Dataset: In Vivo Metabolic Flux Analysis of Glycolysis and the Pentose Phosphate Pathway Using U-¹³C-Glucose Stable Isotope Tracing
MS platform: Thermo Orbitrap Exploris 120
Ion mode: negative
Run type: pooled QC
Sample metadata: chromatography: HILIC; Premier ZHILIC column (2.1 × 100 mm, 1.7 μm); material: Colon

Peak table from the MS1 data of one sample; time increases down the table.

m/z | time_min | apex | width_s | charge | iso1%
524.962 | 6.00 | 1.3e6 | 4 | 1 | 14
322.994 | 6.00 | 6.6e5 | 2 | - | -
209.030 | 6.00 | 5.0e5 | 5 | - | -
166.975 | 6.00 | 4.6e5 | 2 | - | -
158.939 | 6.00 | 4.1e5 | 4 | - | -
158.926 | 6.00 | 3.4e5 | 4 | - | -
332.031 | 6.00 | 2.0e5 | 3 | - | -
201.025 | 6.01 | 1.9e6 | 1 | 1 | 14
603.956 | 6.01 | 1.2e6 | 4 | 1 | 18
561.908 | 6.01 | 6.7e5 | 4 | - | -
244.952 | 6.01 | 6.4e5 | 2 | - | -
262.963 | 6.01 | 4.9e5 | 2 | - | -
523.990 | 6.01 | 4.6e5 | 3 | - | -
158.923 | 6.01 | 3.7e5 | 3 | - | -
265.148 | 6.01 | 3.6e5 | 7 | - | -
88.040 | 6.01 | 3.0e5 | 9 | - | -
482.940 | 6.01 | 2.7e5 | 3 | - | -
623.902 | 6.01 | 2.0e5 | 3 | - | -
562.906 | 6.01 | 1.5e6 | 4 | 1 | 20
235.974 | 6.01 | 7.0e5 | 4 | - | -
789.445 | 6.01 | 6.3e5 | 4 | - | -
329.028 | 6.01 | 6.2e5 | 2 | - | -
126.498 | 6.01 | 5.7e5 | 3 | - | -
583.965 | 6.01 | 5.3e5 | 2 | - | -
534.447 | 6.01 | 5.1e5 | 3 | 2 | 36
607.924 | 6.01 | 5.1e5 | 2 | - | -
226.942 | 6.01 | 4.8e5 | 2 | - | -
146.046 | 6.01 | 4.3e5 | 2 | - | -
280.949 | 6.01 | 4.2e5 | 3 | - | -
652.046 | 6.01 | 4.1e5 | 2 | - | -
179.056 | 6.01 | 3.6e5 | 13 | - | -
528.458 | 6.01 | 3.2e5 | 3 | - | -
466.002 | 6.01 | 3.0e5 | 2 | - | -
422.088 | 6.01 | 2.6e5 | 2 | - | -
203.087 | 6.01 | 1.4e6 | 3 | - | -
410.914 | 6.01 | 1.3e6 | 3 | - | -
547.945 | 6.01 | 1.1e6 | 2 | 1 | 17
201.071 | 6.01 | 7.6e5 | 3 | 1 | 11
264.474 | 6.01 | 6.8e5 | 3 | - | -
782.456 | 6.01 | 6.2e5 | 3 | 1 | 16
193.026 | 6.01 | 5.3e5 | 17 | - | -
408.012 | 6.01 | 4.6e5 | 3 | - | -
525.464 | 6.01 | 4.5e5 | 3 | 2 | 40
605.914 | 6.01 | 4.1e5 | 3 | 1 | 31
798.931 | 6.01 | 4.0e5 | 3 | 2 | 85
1042.943 | 6.01 | 3.9e5 | 3 | 1 | 52
147.030 | 6.01 | 3.9e5 | 10 | - | -
302.052 | 6.01 | 3.5e5 | 3 | - | -
1035.454 | 6.01 | 3.0e5 | 2 | - | -
280.450 | 6.01 | 2.4e5 | 2 | - | -
240.051 | 6.01 | 2.2e5 | 2 | - | -
533.948 | 6.02 | 2.9e5 | 4 | - | -
782.957 | 6.02 | 2.8e5 | 3 | - | -
1034.953 | 6.02 | 1.2e6 | 4 | 1 | 43
203.023 | 6.02 | 3.4e5 | 4 | - | -
535.947 | 6.02 | 3.2e5 | 4 | - | -
197.040 | 6.02 | 2.5e5 | 13 | - | -
298.130 | 6.02 | 2.4e5 | 5 | - | -
298.024 | 6.02 | 2.2e5 | 6 | - | -
781.456 | 6.03 | 1.2e6 | 3 | 2 | 57
789.946 | 6.03 | 3.9e5 | 4 | 2 | 51
545.432 | 6.03 | 2.5e5 | 3 | 2 | 67
711.023 | 6.03 | 2.7e5 | 4 | - | -
529.458 | 6.03 | 2.0e5 | 2 | - | -
800.434 | 6.04 | 3.5e5 | 3 | 2 | 56
85.004 | 6.04 | 3.5e5 | 20 | - | -
403.998 | 6.04 | 2.6e5 | 5 | - | -
902.378 | 6.04 | 2.1e5 | 1 | - | -
543.945 | 6.04 | 8.3e5 | 8 | 1 | 16
254.982 | 6.04 | 3.1e5 | 2 | - | -
792.446 | 6.04 | 2.6e5 | 3 | 2 | 78
549.940 | 6.04 | 2.3e5 | 3 | - | -
346.056 | 6.05 | 2.1e5 | 7 | - | -
482.961 | 6.05 | 2.0e5 | 4 | - | -
527.970 | 6.05 | 1.9e6 | 6 | - | -
625.935 | 6.05 | 4.0e5 | 4 | 1 | 27
196.895 | 6.06 | 1.2e6 | 4 | - | -
609.961 | 6.06 | 3.3e5 | 3 | - | -
407.053 | 6.06 | 4.0e5 | 2 | - | -
274.872 | 6.06 | 3.8e5 | 4 | - | -
549.952 | 6.06 | 1.9e5 | 7 | - | -
165.040 | 6.07 | 1.4e6 | 4 | - | -
168.989 | 6.07 | 2.8e5 | 6 | - | -
766.018 | 6.07 | 2.2e5 | 2 | 1 | 30
318.989 | 6.07 | 5.5e5 | 3 | - | -
436.925 | 6.07 | 3.8e5 | 2 | 1 | 18
788.000 | 6.07 | 3.6e5 | 2 | 1 | 10
561.008 | 6.07 | 3.4e5 | 2 | 1 | 19
579.019 | 6.07 | 2.4e5 | 2 | - | -
178.884 | 6.07 | 2.4e5 | 4 | - | -
313.004 | 6.07 | 2.2e5 | 3 | - | -
803.974 | 6.07 | 2.1e5 | 2 | - | -
337.000 | 6.08 | 7.6e5 | 3 | 1 | 8
173.009 | 6.08 | 7.4e5 | 7 | - | -
541.034 | 6.08 | 2.8e5 | 2 | - | -
393.490 | 6.08 | 2.7e5 | 2 | 2 | 31
192.911 | 6.08 | 2.3e5 | 10 | - | -
445.015 | 6.08 | 1.2e6 | 2 | 1 | 9
241.060 | 6.08 | 1.2e6 | 4 | 1 | 9
501.089 | 6.08 | 2.7e5 | 2 | - | -
378.981 | 6.08 | 2.3e5 | 2 | - | -
284.911 | 6.09 | 1.1e6 | 4 | - | -
272.883 | 6.09 | 4.2e5 | 8 | - | -
400.049 | 6.09 | 2.4e5 | 2 | 1 | 18
318.094 | 6.09 | 2.4e5 | 3 | - | -
89.024 | 6.10 | 7.8e5 | 2 | - | -
402.081 | 6.10 | 3.1e5 | 2 | 1 | 19
226.942 | 6.10 | 8.0e5 | 4 | - | -
195.906 | 6.10 | 5.0e5 | 11 | - | -
134.895 | 6.10 | 4.8e5 | 4 | - | -
480.093 | 6.10 | 4.4e5 | 2 | 1 | 16
244.952 | 6.10 | 2.4e5 | 4 | - | -
96.970 | 6.11 | 1.3e6 | 10 | - | -
173.009 | 6.11 | 1.2e6 | 3 | - | -
236.988 | 6.11 | 6.0e5 | 8 | 1 | 6
306.077 | 6.11 | 5.9e5 | 10 | 1 | 14
85.029 | 6.11 | 4.4e5 | 4 | - | -
621.038 | 6.11 | 7.8e5 | 3 | 1 | 18
129.019 | 6.11 | 7.1e5 | 9 | - | -
134.047 | 6.11 | 6.8e5 | 7 | - | -
146.046 | 6.11 | 2.8e5 | 3 | - | -
257.078 | 6.11 | 2.2e5 | 2 | - | -
304.079 | 6.11 | 2.1e5 | 3 | - | -
417.024 | 6.12 | 3.0e5 | 2 | 1 | 19
136.892 | 6.12 | 2.4e5 | 11 | - | -
141.017 | 6.13 | 3.7e5 | 2 | - | -
168.030 | 6.13 | 3.6e5 | 1 | - | -
117.929 | 6.13 | 2.8e5 | 8 | - | -
179.056 | 6.13 | 2.7e5 | 33 | - | -
192.023 | 6.13 | 1.4e6 | 2 | - | -
336.016 | 6.14 | 6.9e5 | 2 | 1 | 9
112.012 | 6.14 | 5.6e5 | 5 | - | -
154.947 | 6.14 | 3.0e5 | 4 | - | -
227.067 | 6.14 | 2.3e5 | 2 | - | -
289.068 | 6.14 | 2.0e6 | 2 | 1 | 10
388.993 | 6.14 | 1.1e6 | 2 | 1 | 13
168.030 | 6.14 | 5.1e5 | 2 | 1 | 8
475.061 | 6.14 | 2.6e5 | 3 | 1 | 18
155.046 | 6.14 | 2.4e5 | 2 | - | -
87.009 | 6.15 | 1.0e6 | 7 | - | -
71.014 | 6.15 | 7.5e5 | 3 | - | -
132.030 | 6.15 | 3.3e5 | 3 | - | -
311.050 | 6.15 | 2.3e5 | 2 | - | -
85.029 | 6.15 | 5.4e5 | 3 | - | -
254.991 | 6.15 | 3.0e5 | 2 | - | -
147.030 | 6.15 | 2.7e5 | 2 | - | -
88.040 | 6.15 | 2.1e5 | 4 | - | -
285.073 | 6.16 | 3.3e5 | 2 | 1 | 12
423.993 | 6.16 | 4.4e5 | 3 | - | -
439.967 | 6.16 | 2.1e5 | 3 | - | -
650.156 | 6.16 | 2.0e5 | 3 | 1 | 29
338.066 | 6.17 | 1.5e6 | 2 | 1 | 11
229.047 | 6.17 | 9.4e5 | 3 | 1 | 9
247.057 | 6.17 | 3.8e5 | 3 | 1 | 11
130.999 | 6.17 | 2.8e5 | 7 | - | -
172.958 | 6.18 | 2.4e5 | 9 | - | -
318.094 | 6.18 | 2.1e5 | 2 | - | -
386.033 | 6.18 | 4.8e5 | 3 | - | -
141.017 | 6.18 | 4.1e5 | 9 | - | -
134.018 | 6.18 | 4.0e5 | 5 | - | -
85.029 | 6.20 | 7.0e5 | 2 | 1 | 6
147.030 | 6.20 | 2.8e5 | 13 | - | -
87.009 | 6.21 | 1.4e6 | 2 | 1 | 6
261.073 | 6.21 | 8.8e5 | 2 | 1 | 12
388.065 | 6.21 | 8.5e5 | 3 | 1 | 13
112.052 | 6.22 | 4.7e5 | 9 | - | -
764.050 | 6.22 | 1.1e6 | 3 | 1 | 27
780.024 | 6.22 | 4.8e5 | 3 | 1 | 27
275.088 | 6.22 | 2.3e5 | 2 | - | -
840.043 | 6.22 | 2.1e5 | 3 | 1 | 29
129.019 | 6.23 | 1.2e6 | 12 | - | -
184.986 | 6.23 | 8.7e5 | 3 | - | -
85.029 | 6.23 | 7.4e5 | 1 | - | -
96.960 | 6.23 | 5.9e5 | 4 | - | -
85.029 | 6.23 | 8.2e5 | 2 | - | -
134.895 | 6.23 | 4.9e5 | 13 | - | -
82.453 | 6.23 | 4.0e5 | 3 | - | -
130.999 | 6.23 | 3.7e5 | 5 | - | -
354.061 | 6.23 | 3.1e5 | 2 | - | -
112.012 | 6.24 | 9.0e5 | 2 | - | -
623.499 | 6.25 | 4.8e5 | 2 | 2 | 48
251.962 | 6.25 | 6.2e5 | 4 | - | -
168.989 | 6.25 | 2.9e5 | 16 | - | -
194.906 | 6.25 | 1.6e6 | 1 | - | -
85.029 | 6.25 | 6.4e5 | 1 | - | -
580.929 | 6.25 | 2.5e5 | 4 | - | -
542.928 | 6.26 | 1.3e6 | 3 | 1 | 14
520.917 | 6.26 | 9.0e5 | 4 | 1 | 14
96.960 | 6.26 | 8.8e5 | 4 | - | -
111.020 | 6.26 | 5.3e5 | 4 | - | -
381.048 | 6.26 | 2.4e5 | 2 | - | -
526.913 | 6.26 | 2.3e5 | 4 | - | -
504.943 | 6.26 | 1.9e6 | 4 | 1 | 9
493.946 | 6.26 | 1.2e6 | 3 | 2 | 35
602.908 | 6.26 | 3.6e5 | 4 | - | -
966.929 | 6.26 | 3.4e5 | 2 | 1 | 24
524.917 | 6.26 | 3.3e5 | 3 | - | -
746.918 | 6.26 | 2.9e5 | 2 | 2 | 64
988.899 | 6.26 | 2.7e5 | 3 | 1 | 46
512.924 | 6.26 | 2.3e5 | 2 | - | -
504.931 | 6.27 | 4.5e5 | 3 | 2 | 32
337.040 | 6.27 | 3.9e5 | 10 | - | -
526.925 | 6.27 | 2.5e5 | 5 | - | -
501.935 | 6.27 | 2.4e5 | 2 | - | -
765.896 | 6.27 | 2.1e5 | 2 | - | -
284.911 | 6.27 | 7.0e5 | 5 | - | -
392.903 | 6.27 | 4.9e5 | 4 | - | -
140.965 | 6.27 | 3.7e5 | 8 | - | -
586.934 | 6.27 | 2.9e5 | 4 | - | -
323.029 | 6.27 | 2.4e5 | 5 | - | -
410.914 | 6.27 | 2.2e5 | 3 | - | -
184.955 | 6.28 | 6.4e5 | 8 | 1 | 7
542.899 | 6.28 | 2.3e5 | 5 | - | -
184.955 | 6.29 | 5.4e5 | 2 | - | -
293.997 | 6.29 | 4.2e5 | 9 | 1 | 8
194.906 | 6.29 | 2.0e6 | 6 | - | -
115.004 | 6.29 | 1.7e6 | 4 | - | -
294.993 | 6.29 | 1.5e6 | 11 | - | -
87.009 | 6.29 | 1.5e6 | 3 | - | -
184.986 | 6.29 | 5.4e5 | 4 | - | -
130.999 | 6.29 | 4.3e5 | 1 | - | -
166.975 | 6.29 | 4.3e5 | 1 | - | -
372.971 | 6.29 | 4.2e5 | 10 | - | -
385.007 | 6.29 | 2.6e5 | 13 | - | -
452.930 | 6.30 | 1.1e6 | 2 | 1 | 14
450.972 | 6.30 | 4.7e5 | 3 | 1 | 8
428.968 | 6.30 | 2.4e5 | 3 | - | -
325.520 | 6.30 | 6.3e5 | 4 | 1 | 7
610.113 | 6.30 | 3.7e5 | 3 | 1 | 23
374.986 | 6.31 | 1.6e6 | 3 | 1 | 9
707.016 | 6.31 | 1.4e6 | 2 | 1 | 17
85.029 | 6.31 | 7.9e5 | 4 | - | -
728.999 | 6.31 | 4.2e5 | 2 | 1 | 19
674.029 | 6.31 | 2.5e5 | 4 | - | -
273.038 | 6.31 | 2.4e5 | 3 | - | -
336.016 | 6.31 | 2.2e5 | 4 | - | -
744.972 | 6.31 | 2.2e5 | 2 | - | -
652.046 | 6.31 | 1.5e6 | 3 | 1 | 19
193.024 | 6.31 | 5.5e5 | 23 | 1 | 16
627.013 | 6.31 | 2.9e5 | 2 | 1 | 21
390.960 | 6.32 | 7.5e5 | 3 | 1 | 9
148.965 | 6.32 | 6.5e5 | 1 | - | -
112.052 | 6.32 | 4.0e5 | 9 | - | -
520.987 | 6.32 | 3.3e5 | 2 | - | -
640.140 | 6.32 | 2.7e5 | 3 | 1 | 33
273.002 | 6.32 | 8.2e5 | 3 | 1 | 9
156.936 | 6.32 | 5.4e5 | 2 | - | -
372.927 | 6.32 | 2.9e5 | 3 | 1 | 16
178.884 | 6.33 | 8.7e5 | 2 | - | -
96.970 | 6.33 | 8.2e5 | 4 | - | -
197.895 | 6.33 | 4.3e5 | 3 | 1 | 14
130.999 | 6.33 | 4.0e5 | 3 | - | -
191.015 | 6.33 | 3.4e5 | 7 | - | -
440.984 | 6.33 | 2.8e5 | 2 | - | -
266.900 | 6.33 | 1.8e6 | 3 | 1 | 3
85.029 | 6.33 | 7.9e5 | 2 | - | -
148.965 | 6.33 | 7.7e5 | 1 | 1 | 4
244.952 | 6.33 | 3.8e5 | 4 | - | -
344.878 | 6.33 | 3.8e5 | 3 | 1 | 16
334.958 | 6.33 | 2.3e5 | 2 | - | -
267.900 | 6.33 | 2.1e5 | 3 | 1 | 26
294.984 | 6.33 | 2.0e5 | 3 | - | -
376.914 | 6.33 | 2.0e5 | 2 | - | -
226.942 | 6.34 | 1.4e6 | 3 | 1 | 5
129.019 | 6.34 | 9.9e5 | 7 | - | -
156.936 | 6.34 | 7.2e5 | 2 | - | -
248.890 | 6.34 | 2.5e5 | 3 | - | -
115.004 | 6.35 | 1.8e6 | 2 | - | -
87.009 | 6.35 | 1.4e6 | 5 | - | -
112.012 | 6.35 | 8.1e5 | 1 | - | -
230.151 | 6.35 | 3.2e5 | 5 | 1 | 15
463.999 | 6.36 | 9.8e5 | 3 | - | -
479.973 | 6.36 | 4.4e5 | 3 | 1 | 12
463.987 | 6.36 | 2.9e5 | 3 | 1 | 21
485.981 | 6.36 | 2.3e5 | 3 | - | -
501.955 | 6.36 | 2.0e5 | 3 | - | -
157.014 | 6.36 | 3.9e5 | 3 | - | -
112.012 | 6.37 | 7.4e5 | 3 | - | -
175.025 | 6.37 | 5.5e5 | 3 | 1 | 6
141.017 | 6.37 | 3.7e5 | 8 | - | -
115.004 | 6.38 | 1.8e6 | 3 | - | -
275.017 | 6.39 | 1.1e6 | 6 | 1 | 9
96.970 | 6.39 | 4.5e5 | 4 | - | -
71.014 | 6.39 | 4.2e5 | 8 | - | -
117.929 | 6.39 | 2.8e5 | 8 | - | -
74.119 | 6.39 | 2.2e5 | 1 | - | -
254.982 | 6.40 | 6.1e5 | 3 | 1 | 11
705.020 | 6.40 | 3.6e5 | 4 | 1 | 32
236.988 | 6.40 | 3.4e5 | 5 | - | -
689.046 | 6.41 | 7.9e5 | 4 | 1 | 25
87.009 | 6.42 | 1.3e6 | 4 | - | -
89.024 | 6.42 | 5.3e5 | 4 | - | -
651.095 | 6.42 | 3.3e5 | 4 | 1 | 38
668.563 | 6.42 | 3.2e5 | 4 | - | -
707.016 | 6.42 | 2.0e5 | 4 | - | -
115.004 | 6.42 | 1.4e6 | 3 | - | -
85.029 | 6.42 | 6.6e5 | 5 | 1 | 8
554.123 | 6.42 | 4.3e5 | 4 | 1 | 26
679.053 | 6.42 | 2.0e5 | 3 | - | -
658.081 | 6.42 | 1.9e5 | 4 | 2 | 48
670.062 | 6.43 | 1.1e6 | 6 | - | -
650.093 | 6.43 | 3.2e5 | 3 | 2 | 58
671.056 | 6.43 | 6.8e5 | 5 | 1 | 24
74.119 | 6.43 | 3.8e5 | 5 | - | -
667.565 | 6.43 | 3.2e5 | 4 | - | -
334.528 | 6.43 | 2.2e5 | 4 | - | -
112.012 | 6.44 | 7.9e5 | 1 | - | -
89.024 | 6.44 | 5.4e5 | 1 | - | -
335.025 | 6.44 | 2.0e5 | 4 | - | -
130.999 | 6.44 | 4.2e5 | 9 | - | -
334.026 | 6.45 | 9.5e5 | 5 | - | -
615.147 | 6.45 | 2.4e5 | 5 | - | -
538.022 | 6.45 | 2.3e5 | 4 | - | -
482.102 | 6.45 | 2.0e5 | 4 | - | -
232.954 | 6.45 | 2.0e5 | 4 | - | -
361.996 | 6.45 | 8.4e5 | 4 | 1 | 11
89.024 | 6.45 | 6.1e5 | 2 | - | -
203.087 | 6.45 | 5.1e5 | 6 | - | -
296.063 | 6.45 | 4.7e5 | 4 | 2 | 18
88.040 | 6.45 | 2.4e5 | 25 | - | -
306.077 | 6.46 | 1.8e6 | 5 | 1 | 14
306.067 | 6.46 | 1.2e6 | 3 | - | -
338.049 | 6.46 | 1.1e6 | 4 | 1 | 12
205.035 | 6.46 | 3.6e5 | 5 | - | -
168.989 | 6.46 | 3.5e5 | 27 | - | -
402.995 | 6.46 | 1.5e6 | 3 | 1 | 11
128.035 | 6.46 | 8.0e5 | 5 | 1 | 8
254.078 | 6.46 | 5.9e5 | 4 | 1 | 9
201.071 | 6.46 | 3.4e5 | 6 | 1 | 13
129.019 | 6.47 | 1.1e6 | 5 | - | -
85.029 | 6.47 | 8.0e5 | 5 | - | -
165.040 | 6.47 | 4.0e5 | 5 | - | -
286.050 | 6.47 | 5.6e5 | 4 | 1 | 12
306.568 | 6.47 | 3.2e5 | 3 | - | -
143.046 | 6.47 | 2.8e5 | 4 | - | -
203.050 | 6.48 | 4.3e5 | 4 | - | -
191.014 | 6.48 | 2.3e5 | 2 | - | -
711.070 | 6.48 | 4.8e5 | 5 | - | -
154.999 | 6.48 | 2.0e5 | 5 | - | -
649.101 | 6.49 | 1.3e6 | 8 | 1 | 23
601.009 | 6.49 | 2.9e5 | 4 | 1 | 22
175.018 | 6.49 | 2.6e5 | 2 | - | -
191.026 | 6.49 | 2.2e5 | 4 | - | -
655.110 | 6.50 | 4.7e5 | 4 | - | -
147.030 | 6.50 | 3.2e5 | 19 | - | -
635.121 | 6.50 | 2.1e5 | 4 | - | -
671.084 | 6.51 | 3.9e5 | 4 | 1 | 19
639.140 | 6.51 | 3.4e5 | 3 | 1 | 28
117.929 | 6.51 | 2.7e5 | 1 | - | -
115.004 | 6.52 | 1.9e6 | 5 | - | -
71.014 | 6.52 | 4.1e5 | 2 | - | -
236.988 | 6.52 | 4.1e5 | 4 | - | -
134.895 | 6.52 | 4.8e5 | 4 | - | -
426.022 | 6.53 | 3.3e5 | 13 | 1 | 15
201.026 | 6.53 | 9.7e5 | 7 | - | -
112.052 | 6.53 | 3.7e5 | 17 | - | -
173.104 | 6.53 | 1.2e6 | 9 | 1 | 8
166.984 | 6.53 | 2.7e5 | 3 | - | -
192.911 | 6.53 | 2.7e5 | 2 | - | -
255.107 | 6.54 | 2.6e5 | 9 | - | -
172.958 | 6.55 | 5.1e5 | 3 | - | -
131.083 | 6.55 | 4.9e5 | 8 | 1 | 7
96.970 | 6.56 | 3.4e5 | 6 | - | -
129.019 | 6.57 | 3.1e5 | 3 | - | -
78.959 | 6.57 | 2.8e5 | 5 | - | -
85.004 | 6.57 | 2.3e5 | 7 | - | -
154.947 | 6.57 | 9.5e5 | 4 | - | -
201.026 | 6.58 | 1.0e6 | 2 | - | -
172.958 | 6.59 | 6.3e5 | 3 | - | -
87.009 | 6.59 | 2.9e5 | 2 | - | -
114.934 | 6.59 | 2.0e5 | 7 | - | -
176.895 | 6.61 | 2.7e5 | 8 | - | -
172.958 | 6.62 | 7.2e5 | 2 | - | -
117.929 | 6.62 | 4.4e5 | 71 | - | -
217.003 | 6.63 | 7.3e5 | 3 | - | -
141.017 | 6.63 | 6.0e5 | 12 | - | -
201.026 | 6.64 | 1.1e6 | 4 | - | -
134.047 | 6.64 | 2.5e5 | 2 | - | -
173.104 | 6.66 | 5.3e5 | 4 | - | -
192.911 | 6.66 | 3.3e5 | 11 | - | -
172.958 | 6.67 | 6.3e5 | 2 | - | -
201.025 | 6.67 | 1.2e6 | 4 | - | -
78.959 | 6.67 | 2.8e5 | 5 | - | -
134.047 | 6.67 | 2.2e5 | 1 | - | -
114.933 | 6.68 | 3.4e5 | 2 | - | -
111.009 | 6.69 | 1.2e6 | 4 | - | -
217.003 | 6.69 | 7.3e5 | 12 | - | -
85.004 | 6.70 | 2.4e5 | 4 | - | -
131.083 | 6.71 | 2.2e5 | 4 | - | -
201.025 | 6.72 | 1.1e6 | 2 | - | -
172.958 | 6.72 | 7.2e5 | 4 | - | -
179.056 | 6.72 | 2.2e5 | 17 | 1 | 10
154.947 | 6.73 | 1.2e6 | 10 | - | -
145.098 | 6.73 | 1.5e6 | 2 | - | -
87.009 | 6.73 | 2.3e5 | 4 | - | -
131.083 | 6.74 | 2.6e5 | 6 | - | -
134.047 | 6.74 | 2.5e5 | 5 | - | -
78.959 | 6.75 | 2.8e5 | 2 | - | -
96.970 | 6.75 | 2.7e5 | 6 | - | -
129.019 | 6.76 | 3.6e5 | 8 | - | -
